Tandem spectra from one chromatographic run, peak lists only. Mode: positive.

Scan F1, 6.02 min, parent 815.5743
184.0721, 4 / 628.5367, 18 / 629.5437, 21 / 630.5489, 100 / 757.5570, 4

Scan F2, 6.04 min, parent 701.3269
184.0721, 33 / 264.2679, 22 / 265.2698, 16 / 282.2773, 5 / 283.2843, 4 / 502.5048, 4 / 503.5016, 9 / 520.5118, 12 / 521.5104, 35 / 539.5172, 9 / 575.4991, 3 / 603.5327, 9 / 660.2817, 5 / 682.5571, 10 / 683.5605, 100

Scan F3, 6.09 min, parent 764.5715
184.0736, 13 / 337.2742, 15 / 623.5012, 100 / 706.5354, 82

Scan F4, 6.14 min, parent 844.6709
184.0736, 9 / 219.1791, 1 / 547.4781, 1 / 627.5311, 2 / 628.5425, 2 / 659.5942, 8 / 661.5059, 1 / 664.6290, 1 / 682.6192, 1 / 701.5611, 1 / 706.5286, 1 / 728.4992, 1 / 757.5548, 1 / 764.6395, 2 / 784.5049, 1 / 785.4495, 6 / 786.6233, 1 / 826.6591, 2 / 826.6987, 2 / 827.4861, 1 / 827.5854, 1 / 827.6545, 1 / 827.7241, 1 / 844.6701, 100

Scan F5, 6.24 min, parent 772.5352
184.0736, 1 / 336.2889, 5 / 339.2894, 28 / 385.2732, 30 / 388.2597, 16 / 434.2654, 3 / 506.2876, 1 / 508.2819, 3 / 587.5376, 3 / 629.5392, 2 / 631.5061, 11 / 754.5197, 2 / 772.5320, 100

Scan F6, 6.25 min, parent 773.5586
184.0728, 5 / 336.2905, 10 / 337.2926, 11 / 339.2886, 68 / 340.2918, 62 / 385.2736, 89 / 386.2771, 100 / 388.2599, 50 / 389.2620, 43 / 434.2690, 6 / 435.2677, 5 / 490.2946, 5 / 508.2809, 5 / 509.2888, 8 / 587.5376, 5 / 588.5428, 9 / 630.5423, 3 / 631.5066, 3 / 632.5064, 61 / 755.5289, 10 / 756.5580, 5 / 771.0746, 3

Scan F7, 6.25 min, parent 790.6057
184.0737, 15 / 603.5332, 4 / 604.5358, 7 / 605.5422, 39 / 649.5163, 22 / 732.5517, 100

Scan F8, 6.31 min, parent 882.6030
184.0732, 10 / 605.5483, 25 / 865.5745, 4 / 882.5984, 100

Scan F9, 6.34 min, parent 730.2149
184.0730, 100 / 185.0771, 7 / 250.2514, 4 / 264.2599, 3 / 308.2943, 46 / 310.3124, 9 / 548.5399, 4 / 549.5464, 3 / 589.5057, 4 / 603.5421, 3 / 604.5338, 11 / 711.5659, 4 / 711.5894, 9 / 712.5729, 21

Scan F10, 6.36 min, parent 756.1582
125.0015, 5 / 184.0733, 100 / 185.0726, 6 / 309.2569, 3 / 336.3202, 3 / 572.4803, 10 / 573.4803, 13 / 696.4815, 12 / 697.4783, 19 / 724.5249, 4 / 732.5527, 4 / 733.5624, 9 / 737.5952, 4 / 738.5461, 4 / 738.5691, 6 / 738.6094, 10 / 754.1874, 5 / 754.5214, 8

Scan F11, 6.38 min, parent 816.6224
184.0738, 13 / 631.5632, 34 / 675.5331, 6 / 758.5684, 100

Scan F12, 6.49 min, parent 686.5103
149.0221, 1 / 243.2274, 1 / 279.1540, 1 / 297.2389, 4 / 299.2574, 15 / 309.2461, 1 / 311.2584, 13 / 325.2725, 2 / 350.2429, 1 / 362.2522, 1 / 376.2584, 8 / 388.2614, 8 / 390.2775, 2 / 391.2857, 3 / 413.2858, 1 / 422.2547, 1 / 434.2625, 1 / 441.3287, 1 / 523.4700, 4 / 537.4832, 1 / 545.4918, 13 / 668.4859, 1 / 668.5103, 1 / 686.5049, 100

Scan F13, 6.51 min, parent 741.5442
313.2716, 6 / 314.2759, 5 / 599.4985, 11 / 600.5048, 100

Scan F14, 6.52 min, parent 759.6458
124.9997, 6 / 184.0725, 100 / 185.0753, 41 / 757.1478, 13

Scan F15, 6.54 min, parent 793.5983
184.0725, 11 / 606.5521, 19 / 607.5565, 18 / 608.5582, 56 / 651.5351, 7 / 652.5358, 100

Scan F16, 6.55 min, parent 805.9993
184.0727, 51 / 606.5539, 13 / 623.5068, 4 / 746.5709, 5 / 747.5727, 100

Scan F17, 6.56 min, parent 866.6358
184.0726, 6 / 681.5803, 100 / 725.5494, 4 / 808.5809, 60

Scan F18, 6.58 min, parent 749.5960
184.0740, 20 / 185.0766, 8 / 186.0792, 6 / 266.2846, 3 / 279.2683, 4 / 364.2617, 47 / 365.2649, 36 / 385.2742, 81 / 386.2782, 100 / 508.2824, 3 / 509.2863, 8 / 552.4995, 3 / 607.5068, 3 / 608.5119, 48 / 731.5192, 7

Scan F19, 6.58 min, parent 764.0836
164.0086, 5 / 184.0726, 65 / 185.0767, 7 / 385.2748, 4 / 388.2858, 4 / 548.5455, 6 / 566.5317, 5 / 566.5630, 5 / 578.5115, 6 / 578.5220, 3 / 579.5125, 3 / 579.5319, 5 / 584.5544, 11 / 601.5157, 12 / 601.5540, 4 / 623.5050, 100 / 706.5181, 5 / 721.4707, 19 / 728.5942, 17 / 728.6303, 4 / 729.5912, 7 / 746.6099, 40 / 747.6411, 4 / 759.5943, 4 / 764.0899, 8

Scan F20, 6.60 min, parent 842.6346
184.0736, 10 / 657.5786, 46 / 701.5514, 3 / 784.5844, 100

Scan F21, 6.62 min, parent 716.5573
184.0725, 21 / 575.5030, 34 / 716.5524, 100

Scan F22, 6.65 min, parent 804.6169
184.0729, 15 / 605.5505, 27 / 619.5618, 9 / 663.5373, 4 / 746.5684, 100

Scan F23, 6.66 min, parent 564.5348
236.2364, 3 / 247.2349, 1 / 252.2679, 5 / 264.2676, 21 / 265.2520, 1 / 282.2698, 1 / 282.2844, 5 / 300.2791, 1 / 534.5189, 4 / 534.5405, 1 / 546.5239, 21 / 562.7639, 1 / 564.5300, 100

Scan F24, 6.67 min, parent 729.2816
184.0710, 8 / 264.2667, 22 / 265.2710, 13 / 282.2812, 5 / 530.5283, 7 / 531.5320, 10 / 548.5384, 24 / 549.5402, 36 / 566.5502, 5 / 567.5537, 11 / 710.5753, 10 / 710.5980, 14 / 711.5906, 100

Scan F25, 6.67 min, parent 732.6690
86.0977, 3 / 124.9996, 8 / 184.0724, 100 / 185.0749, 44 / 591.5256, 3 / 714.5957, 20 / 730.2701, 10

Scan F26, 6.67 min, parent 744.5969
184.0728, 9 / 236.2365, 4 / 264.2678, 15 / 534.5221, 7 / 546.5225, 34 / 548.5349, 5 / 564.5337, 40 / 582.5453, 5 / 602.5236, 3 / 603.5255, 22 / 726.5862, 100 / 744.5870, 77

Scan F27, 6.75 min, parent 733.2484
184.0726, 100 / 185.0754, 12

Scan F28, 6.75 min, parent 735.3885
124.9995, 5 / 184.0724, 100 / 185.0753, 35 / 733.2219, 9

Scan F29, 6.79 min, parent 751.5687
203.1800, 5 / 269.2279, 4 / 293.3016, 3 / 361.2738, 90 / 362.2776, 97 / 364.2596, 17 / 365.2661, 11 / 387.2888, 34 / 388.2928, 44 / 390.2774, 71 / 391.2802, 60 / 464.3127, 3 / 465.3145, 3 / 484.2796, 8 / 485.2863, 10 / 511.3017, 3 / 609.5257, 9 / 610.5269, 100 / 733.5357, 12 / 749.1553, 5

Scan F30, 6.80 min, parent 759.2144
184.0733, 100 / 185.0767, 13 / 727.5486, 4 / 734.5519, 4 / 735.5779, 5 / 756.5286, 3 / 756.5745, 6 / 757.5362, 4 / 757.5654, 6

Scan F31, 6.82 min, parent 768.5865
184.0732, 14 / 627.5344, 51 / 760.5834, 17 / 768.5812, 100

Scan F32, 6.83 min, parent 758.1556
184.0727, 100 / 185.0762, 4

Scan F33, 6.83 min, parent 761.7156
86.0978, 5 / 124.9999, 11 / 184.0726, 100 / 184.8569, 8 / 184.9660, 4 / 185.0745, 48 / 496.3404, 4 / 497.3402, 5 / 578.5207, 4 / 759.1604, 27

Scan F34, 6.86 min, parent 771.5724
184.0726, 53 / 185.0761, 6 / 262.2531, 8 / 263.2561, 6 / 561.5404, 4 / 572.5351, 5 / 573.5435, 26 / 575.5565, 3 / 590.5453, 7 / 591.5522, 35 / 599.4993, 6 / 628.5364, 8 / 629.5385, 7 / 630.5444, 32 / 723.4888, 11 / 753.6053, 100 / 760.5828, 89 / 761.5917, 7

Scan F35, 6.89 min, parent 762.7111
124.9997, 7 / 184.0727, 100 / 185.0753, 57 / 186.0771, 33 / 385.2734, 4 / 760.1592, 15

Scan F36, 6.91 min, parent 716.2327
121.1028, 4 / 184.0699, 22 / 306.2775, 3 / 326.2764, 5 / 327.2817, 10 / 327.3047, 5 / 340.2862, 3 / 376.2621, 20 / 391.2786, 9 / 575.4987, 100 / 575.5667, 11 / 577.4998, 9 / 577.5164, 11 / 601.5228, 11 / 601.5453, 7 / 609.2565, 4 / 699.5027, 7

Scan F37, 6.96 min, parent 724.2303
145.0993, 3 / 266.2932, 4 / 269.2192, 3 / 269.2377, 3 / 279.2669, 3 / 335.2499, 6 / 337.2798, 10 / 339.2823, 13 / 361.2725, 100 / 364.2689, 32 / 386.2513, 4 / 484.2885, 4 / 577.5195, 68 / 580.5159, 5 / 582.5189, 3 / 583.4714, 5 / 583.5023, 7 / 583.5282, 29 / 706.5063, 3

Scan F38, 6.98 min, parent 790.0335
125.0000, 4 / 184.0732, 100 / 185.0762, 38 / 186.0780, 25 / 592.5620, 19 / 604.5272, 5 / 604.5473, 4 / 605.5479, 80 / 610.5769, 31 / 772.6263, 22 / 786.5943, 5

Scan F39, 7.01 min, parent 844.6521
184.0734, 5 / 659.5961, 100 / 703.5670, 4 / 786.6005, 42

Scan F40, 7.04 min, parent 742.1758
184.0684, 5 / 264.2666, 20 / 278.2877, 14 / 421.2577, 3 / 544.5496, 13 / 546.5504, 4 / 562.5541, 36 / 562.5821, 3 / 580.5643, 5 / 600.5104, 6 / 601.5151, 47 / 603.5469, 5 / 627.5298, 24 / 724.6115, 100 / 725.4813, 3 / 725.5090, 4

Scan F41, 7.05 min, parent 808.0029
184.0738, 9 / 262.2521, 14 / 263.2548, 10 / 608.5731, 4 / 609.5741, 12 / 625.5280, 4 / 626.5828, 5 / 627.5883, 42 / 645.6008, 9 / 749.5015, 3 / 749.5787, 5 / 789.6395, 100 / 790.6418, 4

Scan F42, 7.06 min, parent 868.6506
184.0731, 10 / 683.5943, 48 / 810.5999, 100

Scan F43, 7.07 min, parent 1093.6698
159.0876, 1 / 318.1784, 10 / 402.1729, 1 / 428.2388, 2 / 446.2481, 1 / 544.3665, 3 / 632.3507, 3 / 683.5763, 3 / 784.3961, 1 / 831.0563, 2 / 831.5121, 8 / 937.6177, 21 / 994.1639, 2 / 1049.9672, 8 / 1049.9924, 4 / 1050.6602, 4 / 1050.6740, 6 / 1093.6718, 100

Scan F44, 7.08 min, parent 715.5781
325.2742, 31 / 326.2760, 39 / 337.2714, 5 / 338.2773, 5 / 339.2892, 100 / 340.2924, 99 / 376.2606, 51 / 377.2635, 51 / 390.2751, 22 / 391.2785, 23 / 449.2819, 4 / 462.2943, 6 / 463.3002, 8 / 573.5248, 6 / 574.5267, 81 / 697.5377, 11 / 713.2558, 4

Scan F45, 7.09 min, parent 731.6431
184.0735, 100 / 313.2741, 4 / 550.5556, 6 / 551.5568, 38 / 568.5655, 10 / 569.5691, 59 / 713.6029, 6

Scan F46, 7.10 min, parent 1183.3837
289.1517, 7 / 588.3146, 3 / 614.3316, 5 / 713.3990, 3 / 803.4067, 3 / 831.0305, 4 / 887.5728, 5 / 902.4670, 3 / 937.1058, 11 / 937.6017, 3 / 993.6499, 8 / 1014.5635, 3 / 1050.1897, 10 / 1050.6958, 3 / 1087.3378, 11 / 1087.6686, 4 / 1120.3590, 40 / 1120.6956, 15 / 1123.7268, 9 / 1139.3690, 5 / 1139.7024, 3 / 1161.6278, 3 / 1173.2599, 12 / 1173.7648, 4 / 1177.3806, 3 / 1177.7112, 10 / 1178.0415, 5 / 1183.3840, 100

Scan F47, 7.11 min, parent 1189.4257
289.1508, 5 / 614.3297, 3 / 937.1025, 4 / 937.6100, 4 / 993.6490, 3 / 994.1533, 4 / 1050.1879, 3 / 1050.6884, 5 / 1087.6686, 8 / 1120.6930, 36 / 1121.0319, 7 / 1124.2244, 4 / 1139.7062, 5 / 1173.2609, 4 / 1173.7621, 7 / 1178.0450, 11 / 1183.3851, 4 / 1183.7198, 100 / 1184.0543, 19

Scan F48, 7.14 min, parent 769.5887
341.3045, 6 / 342.3069, 6 / 627.5322, 11 / 628.5362, 100

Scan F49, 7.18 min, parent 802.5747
184.0724, 7 / 385.2741, 1 / 390.2758, 9 / 413.3012, 19 / 522.3544, 5 / 536.3135, 1 / 622.5963, 1 / 640.6103, 1 / 661.5552, 7 / 744.5875, 32 / 770.6075, 2 / 802.5809, 100

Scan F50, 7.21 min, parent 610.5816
252.2674, 7 / 264.2673, 33 / 282.2768, 3 / 562.5593, 7 / 574.5543, 29 / 592.5650, 100 / 610.5770, 45

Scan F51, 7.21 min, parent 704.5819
266.2845, 3 / 267.2873, 3 / 279.2671, 4 / 280.2714, 5 / 313.2737, 27 / 314.2779, 38 / 315.2804, 21 / 339.2899, 62 / 340.2934, 100 / 341.2961, 68 / 364.2613, 36 / 365.2651, 50 / 366.2675, 30 / 390.2758, 14 / 391.2809, 21 / 392.2829, 17 / 438.2899, 3 / 463.3001, 8 / 464.3040, 7 / 561.5229, 8 / 562.5259, 13 / 563.5314, 78 / 686.5353, 13 / 702.3024, 3

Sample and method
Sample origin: Mus musculus
This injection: material: sciatic nerve; time: 24 weeks of age; strain: C57BL/6; treatment: high-fat diet plus streptozotocin, diet reversed to control
Data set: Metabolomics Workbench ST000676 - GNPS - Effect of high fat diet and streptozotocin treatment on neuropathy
